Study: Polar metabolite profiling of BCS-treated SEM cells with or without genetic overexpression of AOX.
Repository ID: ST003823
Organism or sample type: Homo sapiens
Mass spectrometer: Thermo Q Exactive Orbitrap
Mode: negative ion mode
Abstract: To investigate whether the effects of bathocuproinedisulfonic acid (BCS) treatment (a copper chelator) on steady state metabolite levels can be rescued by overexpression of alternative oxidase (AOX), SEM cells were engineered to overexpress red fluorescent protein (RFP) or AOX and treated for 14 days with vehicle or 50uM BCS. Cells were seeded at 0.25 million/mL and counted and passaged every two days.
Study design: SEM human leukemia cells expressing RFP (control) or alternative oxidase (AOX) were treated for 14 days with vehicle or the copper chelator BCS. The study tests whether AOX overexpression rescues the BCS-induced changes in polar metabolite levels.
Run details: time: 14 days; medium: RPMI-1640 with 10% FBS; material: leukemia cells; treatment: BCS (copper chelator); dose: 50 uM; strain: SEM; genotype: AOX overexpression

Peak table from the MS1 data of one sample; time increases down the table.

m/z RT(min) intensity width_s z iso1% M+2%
293.967 3.65 1.1e6 42 - - -
120.009 3.65 4.5e5 72 - - -
106.736 3.65 3.6e5 24 - - -
383.949 3.65 3.4e5 18 - - -
101.024 3.67 1.0e6 12 - - -
99.009 3.67 8.0e5 12 - - -
73.029 3.67 4.8e5 9 - - -
209.002 3.67 3.9e5 10 - - -
290.956 3.67 3.3e5 9 - - -
125.997 3.67 2.5e5 15 - - -
87.009 3.67 2.2e5 6 - - -
230.962 3.67 1.9e5 8 - - -
128.964 3.70 9.4e5 32 - - -
136.004 3.70 7.6e5 40 - - -
156.966 3.70 6.6e5 28 - - -
191.020 3.70 5.0e5 24 - - -
149.993 3.70 2.1e5 9 - - -
153.988 3.72 7.2e5 7 - - -
339.961 3.72 6.9e5 31 - - -
155.962 3.72 5.5e5 21 - - -
139.963 3.72 5.3e5 19 - - -
426.706 3.72 2.8e5 10 - - -
167.958 3.72 2.2e5 7 - - -
257.959 3.74 7.2e5 4 - - -
294.960 3.75 1.2e6 34 - - -
94.996 3.75 9.4e5 12 - - -
112.987 3.75 7.9e5 12 - - -
82.996 3.75 5.3e5 21 - - -
258.095 3.75 5.1e5 4 - - -
87.996 3.75 4.4e5 9 - - -
230.946 3.77 1.1e6 26 - - -
106.996 3.77 8.0e5 15 - - -
127.971 3.77 6.4e5 28 - - -
226.008 3.79 7.9e5 11 - - -
416.946 3.79 3.7e5 10 - - -
200.956 3.79 5.4e5 28 - - -
170.980 3.79 3.2e5 6 - - -
149.994 3.79 3.1e5 7 - - -
235.977 3.79 3.1e5 3 - - -
94.996 3.82 8.8e5 6 - - -
